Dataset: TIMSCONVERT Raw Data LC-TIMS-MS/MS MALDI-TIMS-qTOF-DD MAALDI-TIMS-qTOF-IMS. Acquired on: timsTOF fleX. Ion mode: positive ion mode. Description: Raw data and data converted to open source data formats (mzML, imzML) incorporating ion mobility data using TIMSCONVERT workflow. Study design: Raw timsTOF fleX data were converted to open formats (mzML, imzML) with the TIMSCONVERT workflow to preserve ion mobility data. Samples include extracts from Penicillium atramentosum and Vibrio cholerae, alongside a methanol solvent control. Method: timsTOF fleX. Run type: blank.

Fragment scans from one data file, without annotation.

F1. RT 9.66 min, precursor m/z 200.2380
peak_mz|rel_int
116.144|2
116.146|8
116.149|2
117.149|1
200.236|14
200.238|100
200.241|28

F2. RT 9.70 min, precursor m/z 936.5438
peak_mz|rel_int
105.070|62
105.072|66
105.074|29
133.085|41
133.087|100
133.089|31
147.082|25
159.107|17
176.100|25
211.123|36
221.147|22
225.129|41
226.183|31
832.498|20

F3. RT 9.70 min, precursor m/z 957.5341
peak_mz|rel_int
106.074|9
132.077|25
133.087|31
888.733|15
917.923|19
943.483|17
954.578|10
955.628|20
957.529|33
957.539|100

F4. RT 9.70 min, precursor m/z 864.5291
peak_mz|rel_int
105.070|100
106.075|16
115.079|6
131.091|11
133.085|14
133.089|25
134.095|8
147.080|7
165.094|8
177.113|14
329.180|7
628.373|7
864.521|50
864.530|99

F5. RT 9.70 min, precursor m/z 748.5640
peak_mz|rel_int
115.080|11
117.094|14
132.073|10
133.089|47
133.118|5
175.099|8
177.113|10
221.140|8
459.279|10
547.336|14
548.327|5
729.539|11
746.561|100
748.557|5

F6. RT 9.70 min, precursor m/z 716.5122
peak_mz|rel_int
103.038|11
103.039|57
103.041|55
103.042|33
133.085|8
133.087|12
133.089|16
133.091|8
147.065|10
147.069|8
716.507|18
716.511|16
716.515|49
716.519|100

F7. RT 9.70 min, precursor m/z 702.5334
peak_mz|rel_int
103.042|5
133.085|6
133.087|28
133.089|19
134.095|4
503.300|7
503.310|5
503.314|5
503.317|4
504.307|4
702.528|16
702.532|24
702.536|33
702.540|100

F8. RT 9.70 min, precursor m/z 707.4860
peak_mz|rel_int
133.087|8
229.008|4
233.188|6
506.318|4
705.555|3
707.487|59
707.496|100

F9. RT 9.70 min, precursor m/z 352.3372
peak_mz|rel_int
99.062|30
99.118|30
127.098|27
129.114|35
199.191|35
213.201|27
311.312|61
311.315|100
329.320|34
329.323|39
329.329|36
352.332|37
352.338|40
352.341|46

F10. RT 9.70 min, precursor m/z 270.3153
peak_mz|rel_int
186.224|1
186.226|2
270.314|16
270.317|46
270.319|100

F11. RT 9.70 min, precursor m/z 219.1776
peak_mz|rel_int
117.118|9
130.080|24
133.067|21
135.080|25
135.120|23
149.098|38
155.086|13
184.833|10
219.177|100
219.180|27

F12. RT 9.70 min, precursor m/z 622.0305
peak_mz|rel_int
133.089|8
497.301|4
515.723|6
516.578|7
537.663|4
580.540|4
622.023|13
622.027|56
622.031|100
622.035|13
622.039|83
